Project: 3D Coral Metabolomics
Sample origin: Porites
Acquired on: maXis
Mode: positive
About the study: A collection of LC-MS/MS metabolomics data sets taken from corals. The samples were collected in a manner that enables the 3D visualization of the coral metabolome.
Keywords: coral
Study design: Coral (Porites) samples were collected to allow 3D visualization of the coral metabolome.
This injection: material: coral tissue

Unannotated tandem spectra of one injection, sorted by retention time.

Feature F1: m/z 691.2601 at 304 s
m/z 691.2563 [100%] / 660.2337 [17%] / 600.2175 [17%] / 539.9111 [14%] / 300.9220 [13%] / 659.2300 [12%] / 252.9295 [12%] / 673.2758 [12%] / 561.0984 [11%] / 634.2759 [11%] / 381.2002 [11%] / 459.1198 [11%] / 281.9415 [11%] / 307.2550 [11%] / 413.2365 [11%] / 615.4391 [11%] / 337.1842 [11%] / 675.2991 [10%].

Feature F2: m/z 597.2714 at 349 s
m/z 597.2728 [100%] / 554.2908 [27%] / 337.1076 [25%] / 553.2956 [24%] / 538.2595 [19%] / 173.0858 [18%] / 551.2681 [17%] / 102.0531 [16%] / 133.1078 [15%] / 389.1549 [15%] / 365.1083 [15%] / 372.8902 [14%] / 292.8018 [14%] / 533.1657 [14%] / 179.0732 [14%] / 539.2563 [14%] / 162.0484 [12%] / 258.8694 [12%].

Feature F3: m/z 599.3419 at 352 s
m/z 423.3086 [100%] / 331.2647 [42%] / 599.3478 [39%] / 179.1440 [36%] / 141.0186 [36%] / 424.3128 [34%] / 332.2637 [33%] / 277.2055 [23%] / 261.1003 [22%] / 350.2781 [21%] / 367.2442 [21%] / 97.0476 [20%] / 361.2710 [20%] / 425.3294 [19%] / 454.9131 [19%] / 160.0330 [19%] / 238.8636 [19%] / 413.2651 [19%].

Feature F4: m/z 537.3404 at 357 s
m/z 420.3087 [100%] / 421.3171 [31%] / 422.3152 [16%] / 479.3778 [16%] / 107.9700 [16%] / 205.7622 [14%] / 432.9756 [13%] / 216.1348 [13%] / 395.0587 [12%] / 122.1402 [12%] / 95.0855 [12%] / 360.1378 [11%] / 218.0326 [11%] / 494.2677 [11%] / 227.1967 [11%] / 260.0506 [11%] / 107.0836 [11%] / 196.0230 [11%].

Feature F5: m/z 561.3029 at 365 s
m/z 561.3046 [100%] / 139.0760 [12%] / 235.0988 [11%] / 338.1547 [11%] / 426.2753 [11%] / 242.2850 [10%] / 353.9807 [10%] / 478.1243 [10%] / 201.1571 [10%] / 329.1069 [10%] / 368.9572 [9%] / 184.0761 [9%] / 337.1002 [9%] / 559.7415 [9%] / 165.0833 [9%] / 368.2549 [9%] / 341.1885 [8%] / 146.1087 [8%].

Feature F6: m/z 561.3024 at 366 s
m/z 561.3074 [100%] / 163.1455 [13%] / 186.1289 [12%] / 220.0682 [12%] / 355.0439 [12%] / 143.1065 [11%] / 105.1117 [11%] / 241.0646 [11%] / 326.0060 [11%] / 307.1254 [10%] / 421.7527 [10%] / 237.1456 [10%] / 420.3210 [10%] / 203.1782 [9%] / 135.0063 [9%] / 337.1018 [9%] / 135.1241 [9%] / 402.2139 [9%].

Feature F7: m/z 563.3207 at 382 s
m/z 563.3226 [100%] / 104.1077 [12%] / 476.1982 [12%] / 163.1435 [11%] / 473.0974 [11%] / 155.0085 [11%] / 364.0154 [11%] / 219.9775 [10%] / 372.8866 [10%] / 436.9812 [10%] / 337.0991 [10%] / 451.1475 [10%] / 272.9066 [10%] / 234.0281 [9%] / 485.6884 [9%] / 233.1198 [9%] / 556.0204 [9%] / 142.1265 [9%].

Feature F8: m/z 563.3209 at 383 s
m/z 563.3190 [100%] / 337.1043 [9%] / 264.8913 [7%] / 153.0300 [6%] / 338.9350 [5%] / 195.1059 [5%] / 409.2781 [5%] / 203.0513 [5%] / 281.2178 [4%] / 377.2250 [4%] / 425.1859 [4%] / 426.8886 [4%] / 338.1078 [4%] / 249.1627 [4%] / 339.1363 [4%] / 528.2294 [4%] / 561.3389 [4%] / 199.1555 [4%].

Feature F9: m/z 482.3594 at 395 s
m/z 482.3603 [100%] / 104.1077 [67%] / 337.1057 [59%] / 233.1709 [20%] / 334.8080 [17%] / 184.0728 [15%] / 168.1111 [15%] / 117.0932 [15%] / 220.9392 [14%] / 419.1750 [14%] / 109.1027 [13%] / 339.1064 [13%] / 460.2016 [13%] / 195.9672 [13%] / 371.1604 [13%] / 380.3580 [13%] / 175.1314 [12%] / 442.1857 [11%].

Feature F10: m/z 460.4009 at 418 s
m/z 460.3971 [100%] / 443.1989 [14%] / 124.0792 [11%] / 380.1031 [11%] / 116.0667 [10%] / 144.1051 [10%] / 185.9940 [10%] / 206.1249 [10%] / 264.1963 [10%] / 82.9472 [10%] / 211.0975 [9%] / 317.1421 [9%] / 330.9684 [9%] / 371.1843 [9%] / 162.0485 [8%] / 182.9028 [8%] / 269.2314 [8%] / 129.0706 [8%].

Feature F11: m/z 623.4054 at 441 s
m/z 623.4072 [100%] / 606.3970 [13%] / 283.1701 [13%] / 605.3929 [12%] / 259.1311 [11%] / 295.1690 [10%] / 305.1510 [10%] / 588.3806 [9%] / 549.3218 [8%] / 186.0642 [7%] / 337.1007 [7%] / 532.3718 [6%] / 311.1558 [6%] / 169.1025 [6%] / 242.2826 [6%] / 285.1850 [6%] / 377.2325 [6%] / 312.1750 [6%].

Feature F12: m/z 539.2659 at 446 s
m/z 539.2661 [100%] / 419.2226 [13%] / 153.0890 [12%] / 258.8119 [10%] / 265.1793 [10%] / 396.9897 [10%] / 136.0735 [9%] / 402.2987 [9%] / 105.1141 [9%] / 288.9607 [9%] / 466.2496 [9%] / 345.2144 [9%] / 191.0320 [8%] / 202.0102 [8%] / 512.2343 [8%] / 448.2346 [8%] / 451.2040 [8%] / 222.8821 [8%].

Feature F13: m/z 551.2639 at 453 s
m/z 551.2624 [100%] / 523.2613 [30%] / 533.2544 [21%] / 90.9751 [16%] / 265.1982 [16%] / 216.0646 [15%] / 225.1786 [15%] / 538.2396 [15%] / 342.8504 [15%] / 460.2358 [15%] / 98.9859 [14%] / 473.2262 [14%] / 493.2119 [14%] / 413.9798 [14%] / 432.1734 [14%] / 421.2715 [13%] / 174.8842 [13%] / 450.2435 [13%].

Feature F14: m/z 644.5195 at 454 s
m/z 518.4914 [100%] / 500.4792 [100%] / 262.2511 [36%] / 107.0857 [32%] / 501.4841 [31%] / 519.4951 [28%] / 337.1120 [23%] / 280.2706 [21%] / 374.8808 [21%] / 263.2604 [20%] / 124.0524 [18%] / 256.2564 [18%] / 320.8836 [17%] / 447.4474 [17%] / 163.0975 [16%] / 212.1555 [16%] / 125.1396 [16%] / 200.8504 [16%].

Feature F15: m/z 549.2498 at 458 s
m/z 549.2491 [100%] / 521.2538 [48%] / 522.2578 [12%] / 494.2568 [10%] / 461.1908 [9%] / 493.2572 [7%] / 523.2563 [6%] / 433.2028 [6%] / 269.0376 [5%] / 374.2235 [5%] / 531.2338 [5%] / 447.2354 [5%] / 462.1985 [5%] / 449.2309 [5%] / 433.3073 [4%] / 501.2223 [4%] / 322.9312 [4%] / 370.2350 [4%].

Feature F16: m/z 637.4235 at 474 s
m/z 637.4233 [100%] / 295.1584 [10%] / 168.1084 [7%] / 559.2381 [7%] / 499.3092 [6%] / 406.2666 [6%] / 427.2327 [6%] / 314.0618 [6%] / 184.0682 [6%] / 233.0281 [5%] / 256.8101 [5%] / 343.1374 [5%] / 577.3690 [5%] / 351.1669 [5%] / 561.2434 [5%] / 311.1763 [5%] / 448.9241 [5%] / 555.2271 [5%].

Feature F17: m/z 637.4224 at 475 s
m/z 637.4214 [100%] / 295.1645 [15%] / 545.3604 [12%] / 559.2338 [11%] / 560.2512 [11%] / 620.2610 [8%] / 601.7617 [7%] / 605.4028 [7%] / 497.2947 [7%] / 547.3631 [7%] / 338.0385 [7%] / 546.3528 [6%] / 548.3821 [6%] / 334.1937 [6%] / 231.0933 [6%] / 619.4156 [6%] / 425.6936 [6%] / 518.1937 [6%].

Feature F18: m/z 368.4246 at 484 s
m/z 368.4245 [100%] / 325.3253 [12%] / 160.1260 [12%] / 344.6532 [12%] / 148.0498 [10%] / 149.0601 [10%] / 273.1396 [10%] / 165.0864 [9%] / 226.0329 [9%] / 233.0316 [9%] / 274.1425 [9%] / 142.0885 [9%] / 173.1068 [8%] / 213.0107 [8%] / 310.2554 [7%] / 324.3222 [5%].

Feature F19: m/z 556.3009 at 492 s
m/z 324.1194 [100%] / 556.3030 [86%] / 301.2116 [71%] / 307.0937 [24%] / 326.1132 [19%] / 302.2127 [18%] / 325.1216 [17%] / 274.1118 [17%] / 285.0074 [15%] / 279.0978 [14%] / 299.2075 [12%] / 382.2842 [12%] / 308.0991 [10%] / 115.0751 [9%] / 276.1177 [9%] / 280.1042 [9%] / 264.2673 [9%] / 337.0995 [9%].

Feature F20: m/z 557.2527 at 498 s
m/z 557.2509 [100%] / 324.1207 [19%] / 539.2399 [16%] / 478.3388 [14%] / 284.1420 [11%] / 513.2678 [11%] / 287.0074 [11%] / 135.0805 [10%] / 514.7745 [10%] / 540.2316 [10%] / 304.3316 [9%] / 137.0956 [9%] / 238.0316 [9%] / 270.9985 [9%] / 293.1794 [9%] / 382.1983 [9%] / 517.2626 [9%] / 302.9600 [8%].

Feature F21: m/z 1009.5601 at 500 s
m/z 535.2720 [100%] / 536.2718 [48%] / 695.1375 [18%] / 577.2029 [16%] / 324.1324 [15%] / 696.9382 [14%] / 695.1813 [14%] / 339.8027 [13%] / 534.2494 [13%] / 413.2204 [12%] / 583.2408 [12%] / 579.3827 [12%] / 637.1779 [12%] / 519.2719 [11%] / 427.1430 [11%] / 1007.0895 [11%] / 617.1614 [11%] / 292.2339 [11%].

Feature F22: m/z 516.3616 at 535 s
m/z 278.1341 [100%] / 279.1353 [27%] / 261.1031 [24%] / 516.3633 [24%] / 280.1287 [22%] / 262.1112 [15%] / 231.0635 [13%] / 278.0235 [13%] / 411.5051 [12%] / 206.0516 [12%] / 405.8351 [11%] / 237.0055 [10%] / 198.8611 [10%] / 219.0674 [9%] / 233.0257 [9%] / 468.1340 [9%] / 166.1891 [9%] / 226.2482 [8%].

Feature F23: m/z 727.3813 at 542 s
m/z 337.1056 [100%] / 338.1112 [21%] / 725.6444 [11%] / 337.1660 [10%] / 585.2300 [10%] / 724.7237 [10%] / 433.7706 [9%] / 222.0845 [9%] / 261.2480 [9%] / 557.5163 [9%] / 408.7955 [9%] / 254.1418 [9%] / 345.1921 [9%] / 413.2693 [9%] / 614.7786 [8%] / 244.8514 [8%] / 184.8948 [8%] / 234.8954 [8%].

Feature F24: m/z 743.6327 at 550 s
m/z 743.6295 [100%] / 380.3181 [35%] / 233.9735 [14%] / 116.0740 [13%] / 167.0719 [13%] / 175.1003 [13%] / 401.8924 [13%] / 362.7574 [12%] / 170.1071 [12%] / 439.3769 [11%] / 429.0972 [11%] / 80.9516 [11%] / 329.9274 [11%] / 610.3267 [11%] / 361.2257 [10%] / 232.0709 [10%] / 381.3188 [10%] / 653.8699 [10%].

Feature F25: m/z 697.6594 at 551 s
m/z 360.3237 [100%] / 361.3265 [12%] / 329.1008 [11%] / 474.6550 [10%] / 183.0076 [9%] / 175.0344 [9%] / 349.1849 [9%] / 242.8511 [9%] / 283.1077 [9%] / 80.9536 [8%] / 413.1639 [8%] / 140.0722 [8%] / 240.9016 [8%] / 304.8764 [7%] / 372.8134 [7%] / 479.1696 [7%] / 222.8702 [7%] / 219.1144 [7%].

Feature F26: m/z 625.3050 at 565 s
m/z 625.2977 [100%] / 463.2213 [24%] / 551.2680 [23%] / 215.1492 [18%] / 196.8634 [18%] / 111.0805 [15%] / 197.0746 [15%] / 210.1173 [15%] / 594.2739 [15%] / 116.0992 [14%] / 254.9356 [14%] / 150.0184 [13%] / 245.9890 [12%] / 254.0540 [12%] / 320.0880 [12%] / 137.0613 [12%] / 289.1645 [12%] / 552.2783 [12%].

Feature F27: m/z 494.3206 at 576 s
m/z 421.2296 [100%] / 365.1650 [85%] / 253.0449 [53%] / 309.1103 [49%] / 455.3047 [49%] / 109.0573 [46%] / 366.1754 [46%] / 147.0214 [43%] / 250.1932 [41%] / 439.2532 [40%] / 179.0628 [38%] / 310.1145 [38%] / 230.9942 [37%] / 304.3528 [37%] / 232.9044 [36%] / 181.0847 [36%] / 492.5442 [35%] / 187.1452 [34%].

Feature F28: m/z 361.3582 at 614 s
m/z 361.3572 [100%] / 235.2170 [62%] / 263.2499 [46%] / 264.2586 [26%] / 135.0942 [25%] / 236.2211 [24%] / 89.0628 [23%] / 149.1062 [21%] / 105.0373 [18%] / 61.0843 [18%] / 265.1079 [16%] / 123.0912 [15%] / 150.1174 [15%] / 249.2281 [15%] / 137.1352 [14%] / 141.0950 [14%] / 176.0800 [14%] / 247.2191 [14%].

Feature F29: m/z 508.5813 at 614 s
m/z 508.5819 [100%] / 151.0128 [10%] / 337.1002 [10%] / 162.0484 [10%] / 205.0872 [10%] / 339.3229 [9%] / 206.9056 [9%] / 166.1121 [9%] / 233.1560 [8%] / 238.1083 [8%] / 323.1454 [8%] / 162.9987 [8%] / 234.9746 [8%] / 311.8400 [8%] / 215.9977 [8%] / 403.1921 [8%] / 104.0083 [7%] / 200.8703 [7%].

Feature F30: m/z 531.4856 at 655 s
m/z 531.4822 [100%] / 134.9995 [20%] / 158.9710 [20%] / 267.1148 [19%] / 175.0367 [18%] / 386.2071 [18%] / 493.4856 [18%] / 108.1249 [17%] / 183.0987 [17%] / 186.9028 [17%] / 90.9755 [17%] / 278.9253 [17%] / 296.1544 [17%] / 219.1258 [16%] / 148.0109 [16%] / 345.1326 [16%] / 104.0142 [15%] / 190.0193 [15%].

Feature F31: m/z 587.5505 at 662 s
m/z 587.5500 [100%] / 190.0254 [20%] / 216.9235 [14%] / 104.0146 [13%] / 343.2787 [13%] / 181.0769 [12%] / 233.0257 [12%] / 177.0497 [12%] / 179.1401 [12%] / 320.9024 [12%] / 148.0017 [11%] / 196.8706 [11%] / 175.0400 [11%] / 226.9637 [11%] / 90.9792 [11%] / 165.1353 [11%] / 190.9471 [11%] / 206.8976 [11%].

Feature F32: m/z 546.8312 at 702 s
m/z 216.9242 [100%] / 158.9636 [66%] / 233.0269 [58%] / 218.9238 [53%] / 180.0484 [35%] / 90.9791 [34%] / 461.2141 [34%] / 101.0667 [34%] / 190.0197 [34%] / 168.0364 [33%] / 182.9809 [32%] / 276.0320 [32%] / 421.9216 [32%] / 163.0268 [32%] / 329.1553 [32%] / 169.1001 [31%] / 374.9894 [31%] / 545.2922 [31%].

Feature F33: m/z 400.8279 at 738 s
m/z 399.3076 [100%] / 216.9247 [19%] / 311.2996 [19%] / 399.2100 [17%] / 87.9821 [17%] / 196.8671 [16%] / 147.0169 [16%] / 187.0967 [16%] / 353.9793 [16%] / 174.1026 [14%] / 188.1123 [14%] / 343.2234 [14%] / 156.1396 [14%] / 236.2539 [14%] / 177.1161 [13%] / 230.0957 [13%] / 213.0114 [13%] / 298.1227 [13%].

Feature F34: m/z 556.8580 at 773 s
m/z 226.9498 [100%] / 176.0638 [60%] / 98.9226 [49%] / 193.0894 [48%] / 231.0569 [43%] / 233.0299 [41%] / 205.0612 [38%] / 310.9764 [37%] / 90.9799 [35%] / 163.1481 [34%] / 166.1041 [34%] / 488.3367 [34%] / 97.0983 [33%] / 115.0790 [33%] / 218.9157 [33%] / 353.2037 [33%] / 165.1167 [33%] / 294.1190 [33%].

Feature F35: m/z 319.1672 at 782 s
m/z 319.1681 [100%] / 213.1136 [33%] / 278.1398 [15%] / 238.1128 [11%] / 59.9031 [10%] / 237.1134 [10%] / 97.0651 [9%] / 317.2087 [9%] / 262.1159 [8%] / 123.0867 [8%] / 212.1091 [8%] / 218.1354 [8%] / 172.1220 [7%] / 215.0986 [7%] / 264.1376 [7%] / 249.1122 [7%] / 251.1273 [7%] / 263.1145 [7%].

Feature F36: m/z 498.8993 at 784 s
m/z 226.9533 [100%] / 158.9673 [39%] / 227.9583 [24%] / 90.9771 [23%] / 337.1052 [21%] / 385.1689 [20%] / 158.9868 [16%] / 218.9214 [14%] / 216.9421 [14%] / 420.2523 [14%] / 160.9720 [13%] / 318.0661 [13%] / 115.0408 [12%] / 256.1100 [12%] / 443.3320 [12%] / 120.9830 [12%] / 157.9898 [12%] / 317.0883 [12%].

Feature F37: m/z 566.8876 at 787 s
m/z 226.9522 [100%] / 158.9661 [85%] / 90.9787 [36%] / 159.9664 [21%] / 362.9209 [19%] / 565.1343 [19%] / 282.2827 [17%] / 315.3139 [16%] / 174.0205 [15%] / 547.3353 [15%] / 118.9994 [14%] / 185.1028 [13%] / 168.9989 [13%] / 105.0039 [12%] / 89.0571 [12%] / 437.0054 [12%] / 298.1214 [12%] / 372.1646 [12%].

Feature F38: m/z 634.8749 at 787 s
m/z 226.9508 [100%] / 430.9189 [33%] / 362.9277 [22%] / 158.9618 [19%] / 294.9383 [12%] / 364.9332 [11%] / 394.8809 [10%] / 457.3067 [10%] / 119.1165 [10%] / 242.9326 [10%] / 310.8470 [9%] / 363.9250 [9%] / 336.2209 [9%] / 234.8908 [8%] / 197.9257 [8%] / 284.0211 [8%] / 232.8918 [8%] / 591.2220 [8%].

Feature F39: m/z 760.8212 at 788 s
m/z 226.9517 [100%] / 216.9221 [45%] / 352.8975 [38%] / 362.9289 [32%] / 354.8908 [24%] / 158.9616 [23%] / 420.8873 [20%] / 53.0436 [18%] / 218.9198 [14%] / 87.8941 [14%] / 568.3727 [13%] / 508.2507 [13%] / 147.0570 [13%] / 244.9289 [13%] / 284.9130 [12%] / 364.9294 [12%] / 370.7930 [12%] / 390.8700 [12%].

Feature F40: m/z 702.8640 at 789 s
m/z 226.9527 [100%] / 362.9258 [23%] / 430.9191 [21%] / 158.9675 [21%] / 306.8857 [13%] / 692.5369 [13%] / 180.0854 [13%] / 200.9560 [12%] / 184.0746 [12%] / 582.7800 [12%] / 230.9908 [12%] / 425.2061 [12%] / 410.2074 [12%] / 90.9761 [11%] / 294.9406 [11%] / 354.2810 [10%] / 505.8609 [10%] / 250.8661 [10%].

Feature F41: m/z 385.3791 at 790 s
m/z 324.3263 [100%] / 325.3275 [27%] / 241.1144 [16%] / 110.0642 [15%] / 223.0957 [14%] / 299.1246 [13%] / 326.3343 [13%] / 90.9733 [12%] / 189.8659 [12%] / 282.2386 [12%] / 253.1318 [11%] / 124.1189 [11%] / 287.0140 [11%] / 140.0698 [11%] / 259.1796 [11%] / 204.0835 [10%] / 268.2762 [10%] / 238.1082 [10%].
